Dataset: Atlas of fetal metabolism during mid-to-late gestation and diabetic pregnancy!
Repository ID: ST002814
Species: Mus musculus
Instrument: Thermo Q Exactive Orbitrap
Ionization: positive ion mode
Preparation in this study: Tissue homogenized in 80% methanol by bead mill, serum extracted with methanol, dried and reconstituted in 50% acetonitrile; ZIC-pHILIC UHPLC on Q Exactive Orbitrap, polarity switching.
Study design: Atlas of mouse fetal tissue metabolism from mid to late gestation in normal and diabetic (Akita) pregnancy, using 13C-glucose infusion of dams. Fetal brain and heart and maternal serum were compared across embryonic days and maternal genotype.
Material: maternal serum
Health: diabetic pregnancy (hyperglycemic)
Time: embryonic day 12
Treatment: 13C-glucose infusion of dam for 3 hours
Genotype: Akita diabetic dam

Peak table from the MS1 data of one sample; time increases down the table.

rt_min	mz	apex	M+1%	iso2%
10.38	413.032	9.5e4	25	-
10.38	293.147	8.1e4	-	-
10.38	292.959	6.2e4	-	-
10.38	625.914	3.4e4	-	-
10.38	166.143	2.9e4	-	-
10.38	100.101	2.4e4	-	-
10.38	212.010	1.8e4	-	-
10.38	430.060	1.8e4	-	-
10.38	548.959	1.6e4	-	-
10.38	256.927	1.6e4	-	-
10.38	190.049	1.4e4	-	-
10.38	90.092	1.3e4	-	-
10.38	139.979	1.3e4	-	-
10.38	212.136	1.2e4	-	-
10.38	256.175	1.1e4	-	-
10.38	315.937	9.1e3	-	-
10.44	248.021	3.6e5	-	-
10.44	252.976	2.8e5	-	-
10.44	137.983	2.5e5	-	-
10.44	133.028	2.4e5	-	-
10.44	292.967	1.2e5	-	-
10.44	257.932	1.1e5	-	-
10.44	176.961	1.0e5	-	-
10.44	371.019	8.3e4	15	-
10.44	367.970	7.2e4	-	-
10.44	235.950	5.7e4	-	-
10.44	230.995	5.3e4	-	-
10.44	363.014	4.9e4	-	-
10.44	482.963	3.6e4	-	-
10.44	153.957	3.6e4	-	-
10.44	254.972	2.8e4	-	-
10.44	388.045	2.8e4	-	-
10.44	250.017	2.7e4	-	-
10.44	306.026	2.3e4	-	-
10.44	509.171	2.2e4	-	-
10.44	155.106	2.1e4	-	-
10.44	469.034	2.0e4	-	-
10.44	527.945	2.0e4	-	-
10.44	268.950	2.0e4	-	-
10.44	293.051	1.8e4	-	-
